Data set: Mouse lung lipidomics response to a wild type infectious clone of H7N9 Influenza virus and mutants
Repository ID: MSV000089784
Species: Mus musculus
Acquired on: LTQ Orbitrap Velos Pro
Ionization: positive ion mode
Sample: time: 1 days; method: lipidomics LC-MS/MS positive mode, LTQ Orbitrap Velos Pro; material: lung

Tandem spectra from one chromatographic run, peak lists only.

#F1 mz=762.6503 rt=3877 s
strong (>30%): 184.0404 663.4865
medium (5-30%): 577.5797 621.6531 717.6974 744.7705 762.6420
weak (<5%): 185.0241 607.4991 745.7977

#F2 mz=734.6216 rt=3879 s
strong (>30%): 184.0243 435.3709 437.3736 601.5374 717.6594
medium (5-30%): 629.5939 699.6241
weak (<5%): 407.3224 409.4030 602.1985

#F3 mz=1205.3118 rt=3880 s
strong (>30%): 799.0052 1145.8787 1176.5887 1188.0592 1189.0281
medium (5-30%): 340.9586 355.1100 429.0895 591.6164 780.6490 840.2811 1005.0270 1119.2598 1146.9672

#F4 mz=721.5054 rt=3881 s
strong (>30%): 183.9943 580.4939 594.4344 595.4808 703.6715
medium (5-30%): 185.0255 455.3728 581.4930 597.6432 623.6160 661.5774 676.7585 702.8868 704.5574

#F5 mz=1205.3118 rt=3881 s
strong (>30%): 325.1608 430.1156 446.1876 1146.0504 1147.1617 1148.3278 1172.7124 1187.2001 1188.2823
medium (5-30%): 356.3286 855.6763 890.8710 1090.3005 1131.2329

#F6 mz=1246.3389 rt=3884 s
strong (>30%): 603.0383 615.5339 745.7297 784.0973 797.9490 876.6145 1079.3945 1093.9391 1111.7791 1122.8542 1125.7494 1229.1298 1229.9589
medium (5-30%): 618.3509

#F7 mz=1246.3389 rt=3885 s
strong (>30%): 757.5265 1165.5513 1182.2953 1186.3643 1197.0579 1228.2113
medium (5-30%): 586.6691 692.9966 982.8323 1013.8630 1144.0375 1172.1615 1202.8501 1230.1309

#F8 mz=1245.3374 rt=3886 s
strong (>30%): 1185.2666 1227.3054
medium (5-30%): 409.2465 883.4619 885.6976 1007.5957 1026.8104 1057.2638 1105.7153 1110.2203 1114.0156 1191.0430 1201.1580 1228.3414

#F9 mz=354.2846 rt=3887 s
strong (>30%): 103.0597 175.0310 337.2062
medium (5-30%): 336.3796

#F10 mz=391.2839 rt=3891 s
strong (>30%): 113.0945 148.9615 279.1241
medium (5-30%): 166.9916 261.1139 373.3307

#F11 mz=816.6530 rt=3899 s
strong (>30%): 183.9962
medium (5-30%): 184.9770 676.7230 798.8514 799.7985
weak (<5%): 561.5833 757.7264 758.7332

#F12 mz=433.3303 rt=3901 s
strong (>30%): 98.9842 149.0232
medium (5-30%): 208.9525 210.9500

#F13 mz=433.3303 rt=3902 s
strong (>30%): 127.0238 141.0620 275.0697 289.0927 320.9101 322.8871
medium (5-30%): 99.0357 148.9785 210.8704 293.1338 307.1472 318.8904 415.3340 416.2674

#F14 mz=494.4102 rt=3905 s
strong (>30%): 449.3644
medium (5-30%): 439.1918 448.4520 476.4066

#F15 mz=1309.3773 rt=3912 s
strong (>30%): 328.1491 356.1967 431.0215 670.3942 755.8088 794.8806 817.7104 1216.6653 1252.3258 1256.1639 1261.4584 1274.6321 1275.4182 1292.2894

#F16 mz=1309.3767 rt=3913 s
strong (>30%): 429.1980 1259.9067 1260.5322 1309.3956
medium (5-30%): 355.0696 369.2715 447.4169 503.2762 534.3896 577.5436 643.3591 1067.2109 1135.1044 1273.1970

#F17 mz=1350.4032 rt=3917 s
strong (>30%): 309.3856 835.7109 911.7246 927.6069 1038.7667 1120.6364 1179.0569 1184.9766 1217.2334 1221.7385 1263.1235 1277.3094 1291.2347 1334.2451

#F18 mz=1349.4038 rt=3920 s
strong (>30%): 610.6136 742.6094 770.5482 853.9648 987.9265 1062.8130 1070.5691 1203.4131 1233.6084 1250.3236 1287.4576 1289.4332 1331.2010 1332.4208

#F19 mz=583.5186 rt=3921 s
strong (>30%): 267.2460 285.1516 565.4746 566.3987
medium (5-30%): 197.1181 313.2020 327.1147 395.3564 495.3766 509.3864 520.4308 523.3693 525.5241 538.5428

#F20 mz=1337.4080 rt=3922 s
strong (>30%): 429.0780 1275.2595 1320.2461
medium (5-30%): 281.0801 355.2382 430.1182 503.1972 577.3495 836.8666 1023.9861 1259.3513 1264.1685 1278.3486 1321.3120

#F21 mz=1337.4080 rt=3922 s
strong (>30%): 355.0911 429.0815 430.0649 445.2553 503.1329 750.8934 1055.0646 1204.9556 1247.8358 1263.2197 1273.6830 1293.4117 1319.3730 1320.2714

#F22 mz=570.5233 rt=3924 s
strong (>30%): 507.5274 552.4886 553.4264
medium (5-30%): 311.3447 371.2232 423.3559 465.4413 471.3829 472.3773 489.5128 510.6039 512.4211 525.4465 535.5953

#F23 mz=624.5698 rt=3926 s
strong (>30%): 561.4797 568.3543 579.5040 606.5511 607.4046
medium (5-30%): 221.0794 269.2346 283.2327 295.1126 369.0885 564.3912 567.3782 578.8232 589.6116

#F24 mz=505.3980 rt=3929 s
strong (>30%): 460.3252 487.4418 488.4305
medium (5-30%): 221.0905 280.9911 283.0621 403.1431 431.3492 442.3398 445.3625 447.3625 448.2780 459.5028 469.3610

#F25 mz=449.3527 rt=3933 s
strong (>30%): 141.0762 142.0915 289.1003 290.1376 291.1199 309.2151 431.3410
medium (5-30%): 85.0830 99.0599 100.0629 143.0893 307.1183 308.1555 389.3516

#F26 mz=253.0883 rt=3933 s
strong (>30%): 108.9265 168.9838
medium (5-30%): 100.1121 116.9679 123.0800 126.9370 132.9627 195.0358 211.0306 217.1580 235.1675
weak (<5%): 150.9730 195.1000 211.1523

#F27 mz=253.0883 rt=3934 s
strong (>30%): 195.0266 211.0273 235.1726
medium (5-30%): 141.1422 151.1741 169.0762 175.1531 179.1696 189.1720 193.0027 197.1770 207.1178 217.2620 236.0881

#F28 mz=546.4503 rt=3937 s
strong (>30%): 447.3438 529.3817
medium (5-30%): 527.9219 528.7161
weak (<5%): 416.1283 483.4994 488.4594 501.4886 510.4404

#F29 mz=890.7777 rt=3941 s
strong (>30%): 563.5139 589.5447 591.5751 617.5393 831.6621 845.8013 872.8352 873.8219
medium (5-30%): 549.6378 575.6576 577.5670 619.5703 827.8790 855.7994

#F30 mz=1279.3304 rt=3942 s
strong (>30%): 354.9874 356.1589 371.1063 373.0620 429.9384 431.1878 445.8821 447.1305 504.2847 769.9802 925.9210 1220.2257 1236.5109 1262.5377

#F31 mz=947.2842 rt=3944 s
strong (>30%): 883.8932 887.7505 928.9850 929.9758
medium (5-30%): 647.5924 649.8373 742.6971 785.6688 811.6208 862.7235 865.9058 886.8604 888.9152 901.9825

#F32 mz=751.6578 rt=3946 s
strong (>30%): 649.6019 733.6144
medium (5-30%): 461.4695 555.5439 567.5350 593.5361 608.6151 610.8173 611.5942 627.6339 667.5704 677.6549 695.6906 706.5461

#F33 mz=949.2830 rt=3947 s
strong (>30%): 838.8281 864.7657 889.7764 930.9819 931.8811 932.8124
medium (5-30%): 665.6599 780.8003 857.9977 864.0803 867.9456 885.9419 889.0175 914.0553

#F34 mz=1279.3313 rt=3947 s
strong (>30%): 355.2136 371.0772 429.1497 445.2929 503.4702 523.7554 696.5563 959.0302 995.6420 1058.7738 1097.7319 1192.2861 1261.3530 1262.4723

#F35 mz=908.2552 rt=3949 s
strong (>30%): 149.0446 221.0837 225.0424 239.0943 281.0507 285.0092 299.0614 341.0173 355.0692 356.0698 357.0672 359.0276 360.0284 361.0259

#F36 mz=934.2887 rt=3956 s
strong (>30%): 577.7340 578.6402 605.7936 632.6481 859.8750 870.8909 915.9302 916.8265
medium (5-30%): 614.7466 649.5896 651.6287 745.8474 872.3768 889.1002

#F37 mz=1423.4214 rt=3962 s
strong (>30%): 874.6180 1246.2341 1277.0758 1405.4202 1406.0873
medium (5-30%): 601.6394 773.7090 822.5653 1053.0043 1127.2074 1211.9143 1263.4384 1363.4337 1379.1405

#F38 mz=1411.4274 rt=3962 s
strong (>30%): 371.2927 393.4269 576.6676 915.6975 980.2184 1006.7125 1062.0795 1252.8339 1314.5857 1321.8140 1352.0012 1356.1494 1393.3732 1394.0369

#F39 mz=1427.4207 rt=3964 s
strong (>30%): 568.7853 575.5814 851.4164 852.7904 978.8448 1195.2349 1209.2876
medium (5-30%): 802.4781 1368.3477

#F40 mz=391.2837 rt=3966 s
strong (>30%): 113.0555 148.9437 279.0990
medium (5-30%): 71.1004 166.9529 260.9537 373.2448

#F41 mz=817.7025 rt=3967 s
strong (>30%): 183.9489
medium (5-30%): 184.9249 185.9619 798.7845 799.7450 817.6978
weak (<5%): 757.7588

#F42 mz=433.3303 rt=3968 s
strong (>30%): 127.0516 141.0713 275.0410 289.0540 320.8589
medium (5-30%): 85.0924 99.0605 148.9423 293.1148 307.1307 318.9512 322.8943 415.4143
weak (<5%): 416.2783

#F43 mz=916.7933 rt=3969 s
strong (>30%): 615.5467 871.8376
medium (5-30%): 575.5804 577.6003 589.5668 591.5587 601.5820 603.6443 617.5865 853.8834 871.2041 881.6415 898.9442 899.8608

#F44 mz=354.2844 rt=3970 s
strong (>30%): 103.0556 175.0681
medium (5-30%): 336.3580 337.2497

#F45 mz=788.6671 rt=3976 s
strong (>30%): 183.9912 492.4611 600.5688 772.7206
medium (5-30%): 185.0378 489.4365 490.4562 491.4765 599.5758 601.5555 602.5912 648.6964 754.7332 771.7701

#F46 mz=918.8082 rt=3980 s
strong (>30%): 575.5594 591.6380 601.5276 603.5872 617.5732 756.6298 855.7721 873.8787 900.8496
medium (5-30%): 590.6557 619.5306 637.5121 858.6849 901.8457

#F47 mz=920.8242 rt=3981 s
strong (>30%): 184.0732 317.2082 318.2126 319.2234 637.4811 638.4823
medium (5-30%): 100.1126 305.2462 306.2487 320.2263 639.4882 640.4957 652.5790 664.4982

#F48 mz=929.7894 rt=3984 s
strong (>30%): 869.9019 911.8696
medium (5-30%): 616.5565 783.7183 810.6201 827.9952 829.8358 867.9686 869.2892 870.7198 871.8208 893.8763 897.7651 912.9819

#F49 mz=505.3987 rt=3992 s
strong (>30%): 283.1210 460.2397 486.9218 487.5531 496.8064
medium (5-30%): 169.1585 281.0916 282.1255 417.0911 445.4570 446.5136 447.3839 469.5330 488.3225

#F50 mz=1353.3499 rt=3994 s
strong (>30%): 773.7133 916.0632 1052.2137 1087.8943 1121.9767 1164.0184 1336.3129
medium (5-30%): 749.5719 971.1464 991.6857 1025.5500 1076.1370 1208.2430 1269.8959

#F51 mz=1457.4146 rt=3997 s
strong (>30%): 1440.2877
medium (5-30%): 823.6648 923.6785 1049.3761 1102.8292 1128.8203 1150.1449 1208.5082 1214.2174 1255.4592 1326.1616 1373.2406 1398.0490 1441.3104

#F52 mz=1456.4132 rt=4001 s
strong (>30%): 851.7812 878.7114 1420.5004 1438.4167
medium (5-30%): 605.8855 639.8325 671.7911 795.8943 1150.8119 1255.1724 1279.0038 1396.0941 1396.9581 1439.0911

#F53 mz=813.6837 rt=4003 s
strong (>30%): 183.9801
medium (5-30%): 628.5649 753.6270 795.7402
weak (<5%): 754.5870 796.8250

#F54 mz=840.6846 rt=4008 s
strong (>30%): 197.0414 655.6318 780.7037 781.7703 795.7133 823.7927
medium (5-30%): 543.4850 545.5649 597.5760 599.6073 763.6227 779.8546 793.6814 822.9486

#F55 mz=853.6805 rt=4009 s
strong (>30%): 184.0729
medium (5-30%): 120.9657 162.9564 164.0078 185.0767 426.4129 457.3873 670.6093 690.6444 705.3603 712.6259
weak (<5%): 158.1577 278.9851 480.8085

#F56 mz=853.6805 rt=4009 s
strong (>30%): 712.7019 794.6320
medium (5-30%): 184.0170 711.5574 795.7341 810.7219 835.8674 836.8253
weak (<5%): 580.6085 597.6034 670.6936 793.6630 821.6594 834.8279

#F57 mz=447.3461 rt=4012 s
strong (>30%): 141.0276 289.0691
medium (5-30%): 85.0968 99.0803 307.1529
weak (<5%): 148.9207 287.9574

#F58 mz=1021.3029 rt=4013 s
strong (>30%): 1003.0002 1003.9921
medium (5-30%): 519.2671 631.7101 810.9329 839.1143 840.1968 924.0485 947.8553 961.1185 961.8107 963.6653 979.0220 984.8879

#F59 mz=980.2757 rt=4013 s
strong (>30%): 149.0446 221.0837 225.0426 239.0947 281.0507 282.0507 299.0617 300.0624 341.0179 355.0696 356.0699 359.0276 360.0291 415.0367

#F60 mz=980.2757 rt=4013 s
strong (>30%): 149.0448 221.0840 225.0427 239.0946 281.0510 285.0094 299.0616 341.0179 355.0695 359.0282 415.0363
medium (5-30%): 167.0554 344.9756 429.0888
